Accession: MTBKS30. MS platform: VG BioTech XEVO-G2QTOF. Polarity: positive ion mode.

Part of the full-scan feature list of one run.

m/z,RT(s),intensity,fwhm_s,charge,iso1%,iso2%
136.955,858,3.4e2,6,-,-,-
187.957,858,1.7e2,4,-,-,-
145.951,858,2.0e2,4,-,-,-
263.865,858,1.7e2,7,-,-,-
186.986,858,1.6e2,4,-,-,-
100.928,858,1.3e2,7,-,-,-
158.003,860,3.0e2,4,-,-,-
161.972,860,1.6e2,5,-,-,-
140.994,860,1.5e2,7,-,-,-
223.941,860,1.3e2,6,-,-,-
164.948,861,2.4e2,8,-,-,-
235.872,861,1.6e2,8,-,-,-
89.941,861,2.0e2,7,-,-,-
178.942,862,2.7e2,3,-,-,-
187.964,862,1.7e2,4,-,-,-
275.891,862,1.3e2,5,-,-,-
145.955,863,2.4e2,4,-,-,-
161.968,863,2.0e2,3,-,-,-
154.966,863,1.8e2,3,-,-,-
186.976,863,1.7e2,3,-,-,-
161.944,864,1.3e2,10,-,-,-
114.971,864,1.2e2,3,-,-,-
236.941,864,1.6e2,4,-,-,-
89.938,865,1.3e2,10,-,-,-
171.995,865,1.8e2,4,-,-,-
164.943,866,1.4e2,16,-,-,-
223.944,867,2.3e2,8,-,-,-
133.948,867,1.8e2,4,-,-,-
147.931,867,1.7e2,5,-,-,-
156.967,869,2.7e2,6,-,-,-
133.950,869,1.8e2,3,-,-,-
182.961,869,1.5e2,5,-,-,-
100.932,870,1.3e2,6,-,-,-
140.995,871,1.3e2,7,-,-,-
130.009,871,1.4e2,3,-,-,-
223.065,871,1.3e2,1,-,-,-
186.976,873,1.8e2,3,-,-,-
154.966,873,1.8e2,6,-,-,-
136.952,874,2.6e2,9,-,-,-
156.962,875,1.8e2,4,-,-,-
145.955,877,2.6e2,5,-,-,-
158.005,877,2.2e2,9,-,-,-
140.997,877,1.3e2,2,-,-,-
116.947,877,1.2e2,3,-,-,-
147.930,877,1.3e2,6,-,-,-
143.962,878,3.6e2,5,-,-,-
164.948,878,2.6e2,2,-,-,-
96.962,878,2.2e2,8,-,-,-
133.950,878,1.6e2,3,-,-,-
100.929,878,1.3e2,8,-,-,-
258.887,879,2.1e2,3,-,-,-
106.993,879,1.2e2,3,-,-,-
146.935,879,2.7e2,7,-,-,-
171.996,879,1.9e2,2,-,-,-
186.980,879,1.6e2,5,-,-,-
161.969,880,1.6e2,8,-,-,-
140.994,880,1.5e2,5,-,-,-
154.966,880,1.3e2,8,-,-,-
154.969,881,1.5e2,2,-,-,-
149.933,881,1.4e2,7,-,-,-
99.968,882,1.2e2,6,-,-,-
184.985,882,3.0e2,11,-,-,-
161.964,882,1.4e2,5,-,-,-
164.945,882,1.4e2,5,-,-,-
182.962,883,1.6e2,8,-,-,-
184.990,883,1.3e2,6,-,-,-
131.970,883,1.3e2,4,-,-,-
142.957,884,2.3e2,7,-,-,-
147.934,884,1.4e2,9,-,-,-
148.977,884,1.2e2,3,-,-,-
171.993,885,2.0e2,4,-,-,-
303.883,886,1.3e2,6,-,-,-
158.001,886,2.3e2,1,-,-,-
146.931,886,1.3e2,6,-,-,-
182.959,886,1.3e2,4,-,-,-
136.951,887,2.4e2,6,-,-,-
96.964,887,1.5e2,2,-,-,-
158.005,888,1.7e2,2,-,-,-
241.887,888,1.4e2,2,-,-,-
186.979,888,1.3e2,3,-,-,-
187.959,889,1.5e2,6,-,-,-
125.961,889,1.2e2,4,-,-,-
100.932,891,1.8e2,2,-,-,-
182.962,891,2.3e2,2,-,-,-
171.994,892,1.2e2,5,-,-,-
167.952,894,1.3e2,5,-,-,-
156.968,895,2.6e2,4,-,-,-
142.964,895,1.6e2,6,-,-,-
223.943,895,1.5e2,15,-,-,-
97.965,896,2.1e2,3,-,-,-
167.954,896,1.6e2,2,-,-,-
241.879,896,1.2e2,6,-,-,-
154.969,897,1.8e2,2,-,-,-
258.886,898,1.3e2,3,-,-,-
